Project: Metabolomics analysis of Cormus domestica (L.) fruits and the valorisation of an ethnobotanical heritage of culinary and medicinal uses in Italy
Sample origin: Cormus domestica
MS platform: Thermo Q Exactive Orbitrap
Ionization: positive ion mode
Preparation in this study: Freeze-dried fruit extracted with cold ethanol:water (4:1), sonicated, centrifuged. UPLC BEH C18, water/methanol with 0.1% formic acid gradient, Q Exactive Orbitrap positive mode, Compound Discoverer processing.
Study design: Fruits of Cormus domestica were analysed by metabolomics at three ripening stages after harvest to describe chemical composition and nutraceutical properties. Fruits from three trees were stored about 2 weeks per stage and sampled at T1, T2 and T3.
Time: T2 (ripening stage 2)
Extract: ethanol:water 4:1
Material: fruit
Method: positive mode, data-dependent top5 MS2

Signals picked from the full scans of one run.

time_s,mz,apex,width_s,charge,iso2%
310,294.1911,5.2e6,4,1,-
310,481.2618,3.2e6,3,-,-
310,476.3064,3.1e6,3,-,-
310,266.1597,1.7e6,3,-,-
310,162.9915,1.3e6,14,-,-
310,415.1937,1.2e6,4,-,-
310,387.1989,9.7e5,11,-,-
310,287.0891,9.2e5,4,-,-
310,299.1467,8.9e5,4,-,-
310,257.1721,7.5e5,5,-,-
311,273.0756,2.5e6,3,-,-
311,345.1519,2.4e6,5,1,-
311,457.1103,2.2e6,3,-,-
311,509.2203,1.5e6,3,-,-
311,495.2419,1.4e6,4,-,-
311,385.1831,7.5e5,7,-,-
312,517.2253,5.0e6,4,1,-
312,419.2250,2.7e6,3,-,-
312,115.0389,2.3e6,14,-,-
312,512.2700,2.0e6,3,-,-
312,309.1308,1.8e6,6,-,-
312,297.1309,1.5e6,5,-,-
312,332.2066,8.7e5,6,-,-
312,169.0858,3.2e6,10,1,-
312,411.1988,3.0e6,6,1,-
312,389.2168,2.1e6,4,-,-
312,153.1273,2.0e6,5,-,-
312,579.1708,1.8e6,3,-,-
313,364.1964,4.9e6,4,-,-
313,249.1112,4.1e6,3,1,-
313,121.1011,3.4e6,4,-,-
313,227.1277,3.2e6,5,1,-
313,211.1300,2.7e6,10,1,-
313,209.1535,2.5e6,6,1,-
313,575.2097,1.8e6,6,-,-
313,131.0338,1.2e6,6,-,-
313,520.3469,1.2e6,3,-,-
313,385.1258,1.1e6,3,-,-
313,202.1436,1.1e6,4,-,-
313,438.2573,1.0e6,4,-,-
313,149.0960,9.8e5,6,-,-
313,272.1855,9.3e5,5,-,-
313,191.1429,7.5e5,5,-,-
313,244.1542,7.4e5,8,-,-
313,406.2311,6.8e5,4,-,-
314,171.1378,1.8e6,7,-,-
314,177.0545,8.6e5,4,-,-
314,623.2306,7.3e5,4,-,-
314,384.2490,6.0e5,4,-,-
315,213.1093,2.9e6,4,-,-
315,357.1518,1.9e6,5,-,-
316,290.1961,5.4e6,5,1,-
316,127.1116,4.7e6,4,-,-
316,262.1648,2.4e6,6,-,-
316,324.2016,2.1e6,3,-,-
316,461.1991,1.8e6,3,-,-
316,505.2042,1.7e6,3,-,-
316,307.1751,1.6e6,3,-,-
316,345.1310,1.6e6,3,-,-
316,391.1272,1.0e6,3,-,-
316,352.2327,9.3e5,4,-,-
316,83.0854,9.0e5,5,-,-
316,145.1222,8.6e5,4,-,-
316,409.1831,8.2e5,3,-,-
316,283.0941,6.9e5,7,-,-
316,403.1937,6.3e5,13,-,-
317,134.9963,5.1e6,13,-,-
317,285.1308,3.9e6,4,1,-
317,419.2249,2.3e6,3,-,-
317,172.1330,1.1e6,15,-,-
317,439.2171,9.4e5,3,-,-
317,207.1378,8.8e5,5,-,-
317,308.2066,8.2e5,3,-,-
317,199.1691,6.9e5,5,-,-
317,182.1902,6.2e5,5,-,-
317,219.0991,4.9e6,4,1,-
317,253.1045,1.9e6,4,-,-
317,281.0995,1.1e6,4,-,-
317,155.1429,6.4e5,11,-,-
318,313.1620,7.2e6,4,1,-
318,181.0831,2.7e6,5,-,-
318,523.3464,1.7e6,4,1,-
318,242.1748,1.5e6,3,-,-
318,469.3383,1.1e6,4,-,-
318,159.1014,9.6e5,5,-,-
318,491.3202,8.7e5,3,-,-
318,276.1441,6.0e5,3,-,-
319,163.0388,6.9e6,4,-,-
319,215.0548,5.1e6,4,-,-
319,430.1343,4.8e6,4,1,-
319,195.0653,3.0e6,4,-,-
319,233.0655,2.7e6,3,-,-
319,251.0548,2.4e6,2,-,-
319,413.1078,1.4e6,3,-,-
319,225.1118,1.2e6,4,-,-
319,261.1096,1.1e6,6,-,-
319,284.1856,8.8e5,6,-,-
319,331.1535,8.4e5,3,-,-
319,545.1990,7.6e5,6,-,-
319,256.1542,6.6e5,6,-,-
319,279.1568,6.5e5,5,-,-
320,433.0739,2.1e6,4,-,-
320,359.7636,2.0e6,2,-,-
320,371.1675,1.7e6,3,-,-
320,428.1186,1.5e6,3,-,-
320,331.1363,1.3e6,3,-,-
320,411.0920,1.3e6,3,-,-
320,375.1988,9.7e5,4,-,-
320,269.0996,7.2e5,4,-,-
321,348.7727,2.4e6,3,2,-
321,413.1781,1.3e6,4,-,-
321,369.1519,5.4e6,4,1,-
321,470.3701,3.5e6,2,-,-
321,213.1457,1.4e6,10,-,-
321,491.2993,1.2e6,3,-,-
321,153.0337,1.2e6,202,-,-
321,173.1535,6.2e5,11,-,-
322,525.2882,2.3e6,3,-,-
322,520.3328,2.3e6,3,-,-
322,232.1543,2.1e6,4,-,-
322,239.0888,1.7e6,4,-,-
322,157.0859,1.1e6,5,-,-
323,197.0782,2.0e6,5,-,-
323,553.2465,1.1e6,3,-,-
323,171.1018,9.7e5,19,-,-
323,265.1418,9.3e5,8,-,-
324,285.1309,2.9e6,4,-,-
324,503.2098,2.0e6,3,-,-
324,357.1519,1.8e6,3,-,-
324,417.1729,1.5e6,4,-,-
324,287.1465,1.1e6,6,-,-
324,337.1621,1.0e6,7,-,-
325,347.1676,3.6e6,3,-,-
325,343.1363,3.3e6,3,1,-
325,311.1465,2.0e6,5,-,-
325,461.1441,1.8e6,4,-,-
325,373.1832,1.6e6,4,-,-
325,221.1146,1.4e6,6,-,-
325,211.0936,1.2e6,8,-,-
325,290.1962,1.2e6,3,-,-
325,338.1808,1.0e6,3,-,-
325,584.4381,3.5e6,3,-,-
325,292.7227,3.2e6,3,-,-
325,336.2016,9.1e5,6,-,-
325,449.1780,7.7e5,5,-,-
325,364.2327,6.6e5,3,-,-
325,357.1312,6.3e5,4,-,-
326,377.2169,3.1e6,4,-,-
326,215.1641,2.1e6,4,-,-
326,281.0995,1.7e6,4,-,-
326,197.1535,1.5e6,4,-,-
326,297.1309,8.7e5,7,-,-
327,331.1727,2.3e6,4,-,-
327,352.2328,1.5e6,4,-,-
327,345.1309,1.1e6,4,-,-
327,324.2015,9.3e5,4,-,-
327,232.1906,8.1e5,3,-,-
327,90.9766,8.1e5,51,-,-
327,276.1442,7.1e5,3,-,-
328,209.1145,6.2e6,6,1,-
328,274.2012,3.0e6,4,-,-
328,246.1699,2.9e6,5,-,-
328,453.1728,2.8e6,3,-,-
328,229.1430,2.4e6,5,-,-
328,187.1327,2.2e6,5,-,-
328,448.2174,1.4e6,3,-,-
328,211.1329,1.3e6,7,-,-
328,162.9915,1.2e6,11,-,-
328,193.1223,1.2e6,7,-,-
328,257.1721,1.1e6,3,-,-
329,517.2254,3.8e6,3,-,-
329,369.1518,3.7e6,3,1,-
329,411.1987,1.4e6,8,-,-
329,443.2250,1.2e6,7,-,-
329,327.1413,1.2e6,13,-,-
329,495.2432,1.1e6,3,-,-
330,268.0415,3.0e6,3,-,-
330,269.1358,1.8e6,6,-,-
330,272.5416,1.7e6,3,-,-
330,207.0988,1.1e6,9,-,-
330,171.1378,1.0e6,6,-,-
330,327.1778,7.7e5,15,-,-
330,129.1273,6.6e5,6,-,-
330,549.0550,6.2e5,3,-,-
330,487.2147,6.9e6,4,1,-
330,951.1794,3.5e6,3,1,-
330,389.1780,3.0e6,4,-,-
330,301.0342,2.3e6,8,1,-
330,339.1413,1.4e6,11,-,-
330,503.0587,9.8e5,3,-,-
330,482.2595,9.7e5,3,-,-
330,361.1642,8.1e5,3,-,-
330,267.1589,7.9e5,6,-,-
330,439.1938,7.6e5,3,-,-
330,485.0678,7.5e5,3,-,-
331,260.1856,3.8e6,5,-,-
331,232.1542,2.3e6,4,-,-
331,205.1433,2.2e6,3,-,-
331,289.1645,2.1e6,5,-,-
331,215.1279,1.4e6,4,-,-
331,141.1273,8.8e5,4,-,-
332,313.1621,6.7e6,4,1,-
332,635.2520,1.1e6,3,-,-
333,345.1519,4.2e6,4,1,-
333,457.1678,1.8e6,3,-,-
333,281.1359,1.5e6,8,-,-
333,258.1699,1.4e6,4,-,-
333,286.2012,1.1e6,4,-,-
333,441.2095,1.1e6,4,-,-
333,597.2305,9.7e5,5,-,-
333,299.1829,9.5e5,4,-,-
334,599.1970,2.7e6,3,-,-
334,325.0572,2.7e6,5,2,-
334,334.0626,1.7e6,4,-,-
334,263.1259,1.7e6,6,-,-
334,630.1341,1.7e6,3,-,-
334,397.1833,9.6e5,14,-,-
334,621.1787,9.2e5,3,-,-
334,631.1267,6.9e5,3,-,-
334,325.1257,1.2e6,6,-,-
334,194.1177,7.7e5,29,-,-
334,359.1675,7.0e5,5,-,-
334,285.1675,6.9e5,5,-,-
334,366.2119,6.6e5,3,-,-
335,153.1273,3.0e6,5,-,-
335,129.0909,1.0e6,6,-,-
335,383.1674,8.4e5,7,-,-
335,350.2171,7.0e5,5,-,-
335,315.1799,6.9e5,5,-,-
335,339.1778,6.6e5,14,-,-
336,271.1515,2.2e6,5,-,-
336,249.1096,2.0e6,5,-,-
336,211.0937,2.0e6,5,-,-
336,343.1727,1.4e6,11,-,-
336,281.1723,1.2e6,5,-,-
336,257.1721,1.1e6,4,-,-
336,235.0939,8.6e5,5,-,-
336,305.1359,8.0e5,4,-,-
336,213.1122,6.5e5,27,-,-
337,415.1936,2.4e6,4,-,-
338,341.1570,4.7e6,7,1,-
338,435.1284,1.9e6,3,-,-
338,273.0756,1.8e6,3,-,-
338,457.1102,1.4e6,3,-,-
338,162.9915,1.2e6,9,-,-
338,336.2015,1.1e6,6,-,-
338,364.2327,8.4e5,6,-,-
338,241.1433,7.7e5,11,-,-
338,295.1516,6.1e6,4,-,-
338,193.1223,2.3e6,3,-,-
338,318.2275,1.9e6,4,-,-
338,277.1410,1.5e6,4,-,-
338,93.0698,1.5e6,4,-,-
338,133.1011,1.5e6,5,-,-
338,255.1589,1.4e6,4,-,-
338,331.1727,1.4e6,3,-,-
338,390.2120,1.0e6,3,-,-
338,437.1443,9.5e5,3,-,-
338,300.2169,6.5e5,4,-,-
339,211.1329,1.1e6,4,-,-
339,482.2592,6.5e5,3,-,-
340,229.0746,4.3e6,4,-,-
340,487.2147,2.6e6,6,1,-
340,83.0854,2.6e6,5,-,-
340,511.1694,2.5e6,3,-,-
340,324.2016,2.4e6,3,-,-
340,405.3146,2.3e6,3,-,-
340,416.3056,2.2e6,4,2,-
340,352.2328,2.1e6,5,-,-
340,253.0411,1.8e6,3,-,-
340,245.0470,1.7e6,3,-,-
340,465.1733,1.6e6,3,-,-
340,387.1988,1.6e6,8,-,-
340,325.1129,1.3e6,5,-,-
340,265.1639,1.2e6,3,-,-
340,480.1286,1.1e6,3,-,-
340,255.0380,1.0e6,3,-,-
340,325.1621,1.0e6,26,-,-
340,233.0856,9.9e5,3,-,-
340,535.1363,7.7e5,3,-,-
340,261.1097,7.5e5,8,-,-
340,527.1418,6.9e5,3,-,-
340,257.0368,6.9e5,3,-,-
340,481.1354,6.7e5,3,-,-
340,81.0698,6.6e5,9,-,-
340,213.0970,6.2e5,3,-,-
341,195.0990,7.2e6,4,-,-
341,265.1522,6.8e6,4,-,-
341,243.1702,4.8e6,4,-,-
341,207.1590,1.3e6,11,-,-
341,353.1569,7.7e5,26,-,-
342,229.1408,6.3e6,11,1,-
342,309.1907,5.7e6,4,1,-
342,129.1272,5.4e6,4,-,-
342,111.1167,4.7e6,4,-,-
342,147.1378,3.6e6,4,-,-
342,507.2047,3.2e6,3,1,37
342,255.0987,2.5e6,4,-,-
342,502.2491,1.3e6,3,-,-
342,345.1309,1.3e6,7,-,-
342,299.1467,8.7e5,6,-,-
342,165.0910,7.5e5,11,-,-
342,252.2168,7.5e5,11,-,-
342,413.2145,7.0e5,11,-,-
343,213.1457,3.2e6,5,-,-
343,488.2698,1.7e6,3,-,-
343,173.1535,1.6e6,4,-,-
343,555.1960,1.2e6,3,-,-
343,279.1569,8.2e5,6,-,-
343,191.1641,7.5e5,4,-,-
343,231.1589,4.9e6,3,-,-
343,292.2270,3.4e6,3,-,-
343,410.2384,1.7e6,3,-,-
343,467.1522,9.6e5,4,-,-
343,195.1378,9.2e5,11,-,-
344,371.1675,4.6e6,8,1,-
344,443.2250,1.4e6,5,-,-
344,181.0830,1.1e6,15,-,-
344,341.1933,8.4e5,3,-,-
344,636.4310,8.2e5,3,-,-
344,385.1831,8.0e5,24,-,-
345,249.1096,2.9e6,4,-,-
345,227.1277,2.5e6,5,-,-
345,414.1393,1.6e6,5,-,-
345,435.0920,1.0e6,5,-,-
345,457.0739,8.4e5,3,-,-
345,366.2125,8.0e5,7,-,-
345,272.1855,7.8e5,5,-,-
346,419.0947,3.2e6,4,1,-
346,318.2275,2.2e6,7,-,-
346,147.0439,2.1e6,4,-,-
346,267.1202,1.9e6,6,-,-
346,373.3172,1.9e6,3,-,-
346,131.0338,1.7e6,5,-,-
346,179.0703,1.2e6,6,-,-
346,215.0550,1.1e6,3,-,-
346,235.0600,1.0e6,4,-,-
346,275.0525,9.2e5,3,-,-
346,342.2640,7.8e5,6,-,-
346,290.1962,6.3e5,7,-,-
347,360.2556,4.7e6,4,2,-
347,155.1065,3.9e6,5,1,-
347,545.1992,3.1e6,3,-,-
347,262.2012,3.0e6,4,-,-
347,697.5221,2.4e6,4,-,-
347,99.0804,2.3e6,4,-,-
347,187.1328,2.2e6,5,-,-
347,221.1173,1.4e6,3,-,-
347,173.1171,1.4e6,8,-,-
347,163.0753,1.3e6,5,-,-
347,197.0781,1.3e6,8,-,-
347,345.1695,1.2e6,3,-,-
347,331.1538,1.2e6,3,-,-
347,177.0910,7.0e5,3,-,-
347,355.1726,6.5e6,6,1,-
347,127.1116,4.0e6,6,1,-
347,199.1692,1.1e6,5,-,-
347,627.2411,1.1e6,4,-,-
347,297.1675,8.2e5,9,-,-
347,241.1044,6.5e5,4,-,-
348,153.1273,6.0e6,5,1,-
348,401.2144,4.2e6,4,1,-
348,323.1464,1.9e6,6,-,-
348,379.2324,1.4e6,3,-,-
348,350.2176,1.3e6,5,-,-
348,318.1910,8.7e5,4,-,-
348,495.2435,8.4e5,4,-,-
349,211.1300,6.1e6,6,-,-
349,171.1378,3.8e6,3,-,-
349,512.2701,3.5e6,4,1,-
349,228.1594,8.1e5,4,-,-
349,265.1046,7.5e5,14,-,-
349,101.0960,7.2e5,68,-,-
349,130.9651,6.7e5,25,-,-
350,417.1178,3.8e6,4,1,-
350,233.1146,1.5e6,7,-,-
350,251.1852,1.2e6,9,-,-
350,267.1567,1.1e6,5,-,-
350,439.0998,1.0e6,3,-,-
350,243.1227,8.0e5,5,-,-
350,409.1832,7.6e5,4,-,-
350,256.1905,6.7e5,6,-,-
350,248.1492,6.4e5,4,-,-
351,273.1672,4.3e6,9,1,-
351,253.1045,3.7e6,4,-,-
351,167.1041,1.7e6,4,-,-
351,276.1805,8.8e5,4,-,-
351,389.1416,7.3e5,3,-,-
351,313.1621,5.7e6,3,1,-
351,281.1723,3.7e6,4,-,-
351,237.1459,1.4e6,4,-,-
351,299.1829,1.1e6,4,-,-
351,341.1934,8.1e5,5,-,-
352,163.1327,6.9e6,8,1,-
352,471.0895,3.7e6,3,-,-
352,131.0338,1.4e6,4,-,-
352,107.0702,1.3e6,10,-,-
352,208.1906,1.1e6,7,-,-
352,337.7002,8.7e5,3,-,-
352,471.2200,7.6e5,3,-,-
